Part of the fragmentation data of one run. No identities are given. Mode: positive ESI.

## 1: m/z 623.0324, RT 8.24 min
184.056,"6"
184.074,"6"
185.957,"6"
274.931,"7"
285.948,"6"
287.945,"8"
289.946,"6"
290.933,"7"
311.945,"7"
331.958,"16"
351.961,"15"
353.951,"6"
393.975,"15"
395.959,"7"
413.975,"20"
415.975,"18"
455.983,"23"
457.997,"7"
475.988,"23"
476.998,"6"
477.990,"36"
478.991,"8"
494.007,"6"
540.007,"100"
541.011,"9"
558.020,"27"
559.012,"8"
623.031,"79"

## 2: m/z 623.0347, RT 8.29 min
184.076,"6"
248.984,"5"
287.946,"6"
288.932,"6"
290.932,"5"
331.914,"5"
331.948,"10"
331.974,"6"
334.931,"6"
336.947,"5"
351.966,"6"
352.940,"5"
353.950,"9"
371.970,"8"
393.971,"20"
395.966,"6"
413.979,"16"
415.977,"16"
455.976,"14"
475.992,"17"
477.912,"7"
477.991,"38"
478.977,"6"
539.920,"7"
540.007,"100"
541.009,"12"
558.013,"20"
623.036,"77"

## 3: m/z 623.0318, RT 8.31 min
125.985,"7"
184.075,"10"
247.933,"8"
289.930,"6"
289.953,"5"
290.925,"7"
311.953,"7"
331.921,"5"
331.955,"15"
333.943,"7"
351.959,"12"
353.954,"8"
373.961,"8"
393.972,"33"
395.957,"11"
413.978,"17"
415.977,"14"
455.990,"27"
457.982,"7"
475.994,"30"
477.992,"45"
478.984,"7"
519.998,"5"
540.006,"94"
541.008,"15"
557.941,"7"
558.016,"39"
623.032,"100"

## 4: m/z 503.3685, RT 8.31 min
95.088,"4"
114.073,"4"
138.060,"3"
166.065,"3"
175.159,"3"
180.065,"6"
184.051,"4"
184.889,"7"
201.160,"3"
203.123,"3"
208.073,"5"
211.147,"4"
215.172,"4"
242.844,"3"
252.864,"3"
410.124,"4"
426.311,"3"
429.316,"5"
439.344,"4"
462.397,"5"
469.313,"3"
471.272,"4"
471.342,"21"
472.304,"4"
486.297,"4"
500.380,"5"
503.367,"100"

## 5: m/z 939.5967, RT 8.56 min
97.106,"1"
135.005,"1"
184.073,"2"
185.083,"1"
226.956,"1"
261.145,"1"
262.946,"1"
301.181,"2"
305.973,"1"
316.104,"1"
351.253,"1"
352.227,"1"
522.229,"1"
522.282,"1"
613.482,"1"
639.437,"1"
661.359,"1"
735.411,"1"
738.385,"1"
804.499,"2"
804.560,"1"
805.515,"1"
812.523,"1"
881.673,"1"
937.478,"1"
937.541,"4"
937.593,"6"
939.598,"100"

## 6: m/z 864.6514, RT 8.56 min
146.986,"6"
163.111,"7"
184.075,"76"
256.264,"5"
264.267,"8"
267.128,"5"
415.176,"42"
416.155,"5"
441.300,"5"
471.160,"6"
471.196,"15"
471.239,"19"
472.241,"13"
473.238,"5"
527.297,"18"
528.310,"12"
529.308,"5"
563.216,"5"
611.415,"6"
637.296,"6"
675.346,"5"
676.339,"5"
682.510,"5"
684.563,"6"
739.478,"10"
796.553,"7"
805.508,"6"
864.657,"100"

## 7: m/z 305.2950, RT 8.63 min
95.063,"13"
108.076,"5"
120.085,"5"
137.111,"5"
167.989,"4"
305.293,"100"

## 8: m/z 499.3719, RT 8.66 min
158.969,"12"
184.074,"5"
184.893,"17"
219.198,"5"
226.962,"5"
321.147,"5"
450.398,"5"
457.343,"5"
467.351,"17"
497.376,"8"
499.375,"100"

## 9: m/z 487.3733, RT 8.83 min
455.346,"87"
456.351,"27"
457.352,"4"
487.372,"100"

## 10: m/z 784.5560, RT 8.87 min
119.085,"1"
131.086,"1"
146.988,"3"
184.037,"2"
184.075,"45"
185.077,"3"
186.085,"1"
243.212,"1"
337.106,"1"
341.302,"4"
598.510,"2"
598.558,"1"
625.523,"5"
626.480,"2"
781.188,"80"
781.873,"2"
781.942,"2"
782.190,"100"
782.584,"2"
782.853,"1"

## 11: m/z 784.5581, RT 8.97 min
109.106,"2"
110.109,"2"
131.086,"3"
145.088,"2"
146.984,"7"
148.008,"2"
164.004,"2"
184.076,"100"
185.075,"7"
201.165,"3"
240.966,"2"
267.220,"2"
286.221,"2"
322.269,"4"
341.307,"6"
597.485,"2"
598.477,"2"
598.556,"2"
619.486,"2"
625.452,"3"
625.487,"4"
625.531,"4"
626.527,"2"
640.479,"2"
781.196,"13"
781.545,"3"
782.193,"14"
782.572,"3"

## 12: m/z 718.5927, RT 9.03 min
162.915,"6"
180.065,"6"
184.078,"35"
185.081,"11"
200.963,"6"
322.186,"8"
322.274,"58"
323.265,"18"
337.114,"7"
348.226,"6"
383.327,"10"
504.394,"6"
546.457,"6"
576.378,"6"
576.492,"31"
577.500,"15"
588.344,"8"
588.463,"100"
589.450,"39"
590.466,"13"
631.441,"6"
650.492,"6"
700.578,"11"
700.615,"10"
701.551,"7"
701.599,"8"
716.590,"6"
718.589,"24"

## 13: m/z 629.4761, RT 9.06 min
140.893,"3"
245.164,"2"
252.879,"3"
296.941,"3"
297.180,"3"
299.062,"3"
301.141,"3"
313.251,"3"
317.207,"25"
318.209,"10"
368.902,"3"
373.226,"8"
374.227,"3"
591.306,"3"
600.600,"3"
626.616,"3"
629.472,"100"

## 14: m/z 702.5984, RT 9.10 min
135.012,"2"
144.009,"1"
158.966,"3"
171.113,"2"
184.004,"2"
184.070,"9"
184.896,"2"
200.945,"2"
226.955,"9"
324.897,"2"
576.483,"4"
577.498,"2"
612.479,"2"
613.517,"2"
633.502,"10"
634.501,"5"
653.693,"1"
699.508,"2"
700.440,"2"
700.492,"2"
700.580,"5"
702.600,"100"

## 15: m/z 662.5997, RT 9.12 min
158.967,"4"
226.961,"5"
248.224,"4"
252.222,"4"
252.263,"16"
253.250,"5"
253.279,"10"
264.172,"5"
264.269,"100"
265.271,"17"
282.279,"20"
283.287,"6"
313.194,"3"
320.842,"4"
349.230,"3"
351.250,"11"
405.268,"4"
406.262,"3"
407.282,"7"
435.290,"4"
449.298,"3"
507.437,"3"
631.454,"4"
644.592,"6"
647.612,"4"
659.450,"5"
659.516,"9"
660.504,"5"

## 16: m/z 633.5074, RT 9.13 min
136.098,"1"
158.966,"3"
226.947,"4"
313.244,"3"
313.276,"3"
317.203,"3"
319.184,"1"
319.222,"2"
320.225,"1"
321.203,"1"
321.244,"7"
322.237,"1"
350.303,"1"
374.246,"2"
375.238,"2"
377.267,"3"
393.263,"1"
572.454,"1"
591.387,"2"
599.572,"1"
600.580,"3"
629.500,"1"
630.481,"8"
631.410,"4"
631.484,"16"
633.504,"100"

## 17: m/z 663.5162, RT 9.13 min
181.088,"1"
184.883,"2"
226.958,"1"
252.265,"6"
253.269,"1"
264.195,"2"
264.271,"18"
265.277,"4"
266.277,"1"
282.152,"1"
282.277,"4"
283.283,"2"
293.175,"1"
313.272,"2"
322.251,"1"
349.226,"1"
351.246,"11"
352.249,"2"
353.253,"2"
407.254,"1"
626.570,"1"
627.610,"2"
645.602,"2"
659.494,"1"
660.516,"6"
661.504,"9"
663.514,"100"

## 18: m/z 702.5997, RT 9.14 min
95.088,"2"
123.121,"2"
184.072,"6"
192.015,"2"
222.872,"3"
225.072,"2"
226.935,"3"
237.222,"2"
365.227,"3"
375.322,"2"
405.315,"2"
415.243,"2"
417.264,"3"
418.312,"2"
423.247,"2"
471.282,"5"
571.403,"3"
611.426,"4"
612.495,"3"
613.454,"3"
633.404,"2"
633.490,"9"
634.487,"3"
699.438,"2"
699.522,"7"
700.499,"6"
700.583,"6"
702.599,"100"

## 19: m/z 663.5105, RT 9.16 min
163.150,"4"
164.925,"4"
178.905,"4"
252.266,"23"
253.280,"4"
264.267,"100"
265.270,"23"
266.256,"4"
282.238,"3"
282.280,"14"
306.282,"3"
313.279,"3"
318.298,"3"
321.205,"3"
325.313,"3"
351.189,"3"
351.246,"22"
352.254,"5"
353.263,"3"
407.282,"6"
495.265,"3"
614.572,"3"
626.585,"7"
645.612,"3"
660.530,"24"
661.401,"3"
661.501,"18"
663.513,"77"

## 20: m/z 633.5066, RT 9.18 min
95.091,"5"
103.076,"2"
121.108,"4"
158.968,"3"
226.957,"4"
250.251,"7"
264.268,"33"
265.271,"9"
282.293,"4"
303.233,"3"
313.269,"9"
318.215,"2"
319.225,"15"
321.244,"11"
322.251,"3"
337.257,"4"
338.249,"3"
341.307,"5"
354.263,"3"
355.272,"3"
375.261,"4"
377.208,"2"
377.264,"9"
614.592,"2"
630.404,"3"
630.473,"4"
631.488,"100"
633.504,"87"

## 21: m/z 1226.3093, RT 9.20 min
241.095,"2"
299.065,"6"
300.061,"2"
301.062,"4"
355.067,"10"
356.069,"7"
357.065,"8"
359.030,"5"
360.025,"2"
361.031,"2"
371.067,"5"
371.099,"9"
372.098,"2"
373.041,"2"
373.098,"5"
374.066,"3"
429.085,"6"
430.077,"4"
431.087,"4"
432.091,"3"
433.103,"2"
445.124,"4"
446.096,"3"
447.106,"4"
448.103,"3"
540.294,"2"
1157.709,"2"
1226.306,"100"

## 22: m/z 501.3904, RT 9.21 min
184.893,"3"
226.950,"2"
232.114,"2"
252.864,"3"
365.300,"2"
431.249,"2"
469.200,"3"
469.245,"2"
469.305,"10"
469.365,"78"
470.261,"2"
470.291,"4"
470.367,"27"
471.364,"8"
499.348,"2"
501.392,"100"

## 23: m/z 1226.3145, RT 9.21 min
167.065,"2"
225.040,"2"
241.091,"2"
299.064,"2"
300.061,"2"
355.069,"7"
356.071,"9"
357.072,"5"
358.071,"2"
359.027,"6"
361.021,"2"
371.103,"7"
372.107,"6"
373.095,"5"
374.084,"2"
374.112,"2"
375.090,"2"
429.085,"7"
430.075,"4"
431.081,"3"
432.072,"2"
445.098,"2"
445.128,"3"
446.040,"2"
447.122,"4"
450.105,"2"
505.124,"2"
1226.310,"100"

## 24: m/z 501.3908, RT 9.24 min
159.108,"2"
184.889,"6"
189.176,"2"
226.941,"3"
242.859,"2"
249.124,"2"
252.875,"3"
469.270,"5"
469.362,"100"
470.288,"8"
470.371,"31"
471.368,"4"
499.342,"3"
499.399,"2"
501.390,"91"

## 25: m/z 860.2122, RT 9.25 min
158.971,"1"
184.076,"1"
226.954,"1"
855.760,"1"
856.213,"47"
856.972,"2"
857.210,"100"
857.667,"1"
858.209,"80"
860.212,"17"

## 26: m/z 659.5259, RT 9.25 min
139.120,"3"
226.951,"4"
264.261,"5"
265.268,"2"
319.221,"9"
320.221,"4"
327.206,"3"
375.190,"4"
375.258,"4"
376.245,"3"
590.529,"5"
656.406,"2"
656.480,"3"
657.333,"3"
657.370,"3"
657.413,"5"
657.506,"35"
659.519,"100"

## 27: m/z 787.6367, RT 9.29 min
96.095,"6"
120.955,"5"
120.975,"5"
145.988,"5"
184.075,"56"
226.958,"6"
232.910,"7"
233.160,"5"
243.943,"5"
252.873,"6"
366.203,"5"
405.175,"5"
405.251,"9"
405.311,"100"
406.311,"35"
407.302,"6"
407.333,"8"
423.322,"24"
424.333,"7"
446.341,"6"
447.365,"5"
560.473,"10"
649.515,"7"
650.506,"5"
659.496,"9"
659.556,"5"
660.536,"6"
784.650,"5"

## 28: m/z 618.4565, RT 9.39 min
126.000,"19"
184.900,"16"
259.160,"17"
333.955,"28"
351.967,"30"
353.970,"20"
393.962,"27"
415.962,"19"
415.997,"16"
449.286,"15"
457.983,"24"
475.993,"31"
477.992,"17"
479.023,"15"
539.926,"22"
540.009,"100"
557.996,"40"
558.039,"38"
560.471,"65"
560.505,"89"
561.493,"41"
615.468,"19"

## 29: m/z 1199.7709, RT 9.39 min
216.925,"5"
226.930,"3"
560.383,"3"
560.498,"5"
563.227,"3"
731.307,"3"
1197.708,"3"
1197.754,"4"
1199.770,"100"

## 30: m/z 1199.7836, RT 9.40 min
218.921,"3"
219.183,"4"
226.951,"6"
425.966,"3"
430.917,"3"
619.275,"4"
1197.756,"8"
1199.772,"100"

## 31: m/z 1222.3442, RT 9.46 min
225.043,"9"
226.952,"13"
239.101,"23"
285.006,"10"
297.069,"15"
299.060,"50"
300.060,"11"
301.054,"16"
355.007,"13"
355.066,"100"
356.070,"23"
357.058,"22"
359.030,"34"
360.017,"15"
371.091,"53"
372.096,"21"
373.077,"27"
374.089,"11"
429.083,"57"
430.084,"20"
431.085,"12"
445.116,"20"
446.123,"11"
447.105,"9"
503.065,"8"
503.105,"14"
504.085,"9"
661.539,"9"

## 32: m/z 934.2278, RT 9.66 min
158.963,"9"
200.962,"7"
216.926,"9"
218.913,"7"
226.954,"28"
294.952,"6"
348.981,"5"
362.925,"6"
386.823,"5"
460.856,"5"
524.835,"6"
561.000,"7"
798.553,"6"
808.621,"11"
866.515,"6"
866.675,"19"
930.231,"41"
931.105,"14"
931.228,"100"
932.129,"14"
932.219,"73"
934.218,"15"

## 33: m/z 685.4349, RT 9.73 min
685.435,"100"

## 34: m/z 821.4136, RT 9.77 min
158.105,"1"
158.181,"1"
158.966,"2"
161.026,"1"
216.919,"2"
226.955,"4"
264.270,"2"
283.288,"1"
536.790,"1"
618.503,"2"
618.538,"1"
638.600,"4"
657.626,"2"
685.127,"1"
685.435,"100"
686.434,"44"
687.348,"2"
687.443,"12"
726.409,"2"
726.444,"2"
803.502,"1"
819.611,"2"

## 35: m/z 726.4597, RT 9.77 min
685.433,"100"
686.438,"48"
687.442,"11"
688.445,"1"
726.453,"2"

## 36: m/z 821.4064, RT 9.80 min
158.968,"20"
162.105,"4"
184.076,"8"
200.954,"4"
216.927,"11"
226.948,"17"
250.152,"4"
264.271,"4"
282.290,"10"
284.918,"9"
300.289,"5"
301.270,"4"
337.197,"5"
615.443,"7"
615.486,"18"
639.569,"5"
685.434,"100"
686.342,"10"
686.439,"51"
687.383,"4"
687.444,"19"
703.433,"7"
726.411,"7"
727.408,"5"
727.456,"5"

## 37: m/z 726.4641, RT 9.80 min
685.431,"100"
686.228,"1"
686.436,"47"
687.439,"11"
688.446,"2"
703.448,"1"

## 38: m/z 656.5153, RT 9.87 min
158.959,"5"
177.004,"3"
200.946,"5"
201.013,"3"
216.921,"9"
222.888,"3"
226.945,"4"
256.009,"3"
325.268,"3"
369.321,"3"
442.747,"4"
586.456,"4"
588.461,"18"
588.528,"100"
588.605,"4"
588.945,"5"
589.344,"4"
589.526,"31"
590.490,"5"
590.539,"4"
626.592,"3"

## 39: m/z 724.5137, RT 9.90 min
158.967,"2"
216.919,"3"
218.920,"1"
226.952,"4"
420.873,"1"
588.389,"2"
588.535,"22"
589.525,"8"
590.531,"2"
685.097,"1"
685.244,"2"
685.432,"100"
686.315,"4"
686.438,"33"
687.397,"4"
687.445,"7"
703.446,"2"

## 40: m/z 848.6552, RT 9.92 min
135.003,"7"
158.962,"9"
200.942,"5"
216.893,"6"
218.922,"15"
226.951,"29"
244.979,"10"
368.898,"6"
588.521,"6"
589.514,"7"
844.710,"6"
848.660,"100"

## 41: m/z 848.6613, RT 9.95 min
135.008,"4"
158.960,"6"
216.907,"3"
216.928,"7"
226.950,"10"
227.959,"4"
243.945,"6"
282.293,"3"
288.046,"3"
327.227,"4"
362.926,"3"
378.041,"3"
422.808,"4"
695.617,"4"
781.566,"4"
848.663,"100"

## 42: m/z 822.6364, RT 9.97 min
111.087,"2"
158.969,"6"
183.064,"3"
184.077,"6"
197.221,"2"
200.955,"4"
216.924,"3"
226.951,"9"
252.277,"6"
264.265,"12"
280.999,"4"
305.046,"2"
327.214,"3"
357.356,"2"
371.234,"2"
409.255,"2"
615.491,"2"
628.510,"3"
628.606,"5"
639.501,"2"
652.366,"2"
685.413,"10"
686.439,"7"
687.429,"3"
755.519,"2"
755.556,"3"
820.688,"3"
822.642,"100"

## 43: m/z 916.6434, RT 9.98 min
148.039,"5"
158.968,"5"
192.922,"5"
216.924,"8"
226.945,"5"
251.157,"6"
252.878,"6"
254.187,"4"
257.140,"5"
269.075,"4"
342.772,"4"
506.306,"5"
600.675,"4"
848.473,"9"
848.657,"100"
849.510,"8"
849.563,"7"
849.652,"67"
850.551,"6"
850.653,"18"
851.632,"4"
870.642,"8"
871.650,"7"

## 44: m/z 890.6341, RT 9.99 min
158.959,"16"
175.034,"5"
209.046,"4"
226.955,"21"
280.989,"5"
362.932,"4"
401.303,"4"
445.007,"4"
480.863,"5"
507.309,"4"
685.376,"5"
822.539,"17"
822.644,"100"
823.438,"8"
823.642,"61"
824.640,"19"
825.615,"6"
832.548,"4"
844.612,"5"
887.654,"5"

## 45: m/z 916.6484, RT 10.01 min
118.095,"5"
132.991,"5"
135.004,"5"
226.957,"6"
294.929,"4"
362.936,"8"
489.149,"5"
518.816,"5"
527.340,"5"
848.660,"100"
849.567,"13"
849.672,"39"
850.539,"7"
850.672,"22"
870.638,"7"

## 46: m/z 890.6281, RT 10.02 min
158.965,"5"
167.058,"3"
216.926,"11"
226.955,"14"
416.865,"3"
685.429,"3"
822.487,"10"
822.643,"100"
823.649,"53"
824.484,"3"
824.532,"4"
824.650,"22"
844.641,"5"
845.606,"3"

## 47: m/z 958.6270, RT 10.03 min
119.962,"4"
158.967,"6"
216.930,"6"
226.953,"14"
239.093,"4"
299.193,"6"
313.249,"5"
430.895,"4"
449.266,"4"
822.423,"8"
822.503,"8"
822.649,"100"
823.503,"6"
823.557,"9"
823.651,"42"
824.544,"4"
824.636,"14"
825.667,"5"
825.704,"4"

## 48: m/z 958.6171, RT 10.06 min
125.059,"5"
158.968,"12"
175.041,"5"
216.924,"17"
226.952,"17"
227.958,"5"
243.940,"8"
278.943,"5"
470.915,"5"
822.527,"18"
822.640,"100"
823.650,"65"
824.571,"6"
824.623,"14"
825.621,"5"
955.771,"5"
956.727,"6"

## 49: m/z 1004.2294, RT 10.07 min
114.063,"19"
158.963,"24"
200.962,"22"
216.914,"23"
226.914,"23"
226.950,"100"
299.003,"20"
299.033,"35"
299.057,"41"
337.076,"22"
355.072,"48"
356.071,"51"
357.069,"35"
358.008,"20"
359.028,"28"
360.032,"32"
361.031,"23"
362.902,"22"
371.108,"42"
372.094,"31"
373.083,"21"
429.090,"31"
430.884,"23"
430.915,"21"
431.072,"27"
446.121,"22"
822.627,"23"
822.679,"26"

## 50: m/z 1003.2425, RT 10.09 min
167.052,"2"
223.055,"4"
226.949,"10"
239.097,"2"
286.015,"2"
297.074,"2"
299.064,"7"
300.051,"3"
337.104,"3"
355.072,"15"
356.065,"6"
357.073,"4"
358.064,"3"
359.024,"9"
360.024,"7"
362.929,"2"
371.105,"7"
372.096,"3"
373.071,"3"
373.100,"4"
374.081,"5"
429.087,"5"
430.087,"4"
431.056,"3"
432.082,"3"
447.124,"3"
739.486,"3"
1003.245,"100"

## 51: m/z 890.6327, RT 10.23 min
135.005,"12"
158.969,"21"
161.012,"6"
162.062,"7"
226.904,"16"
226.954,"100"
227.956,"6"
294.940,"18"
522.412,"5"
684.599,"8"
822.487,"8"
822.620,"40"
823.648,"42"
824.642,"9"

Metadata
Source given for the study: animalia
Acquired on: maXis
Preparation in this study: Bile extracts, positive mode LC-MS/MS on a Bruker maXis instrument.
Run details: material: bile; method: positive mode LC-MS/MS, maXis
Title: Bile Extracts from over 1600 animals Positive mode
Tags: Bile Acids, Animals, Bile Salts
MassIVE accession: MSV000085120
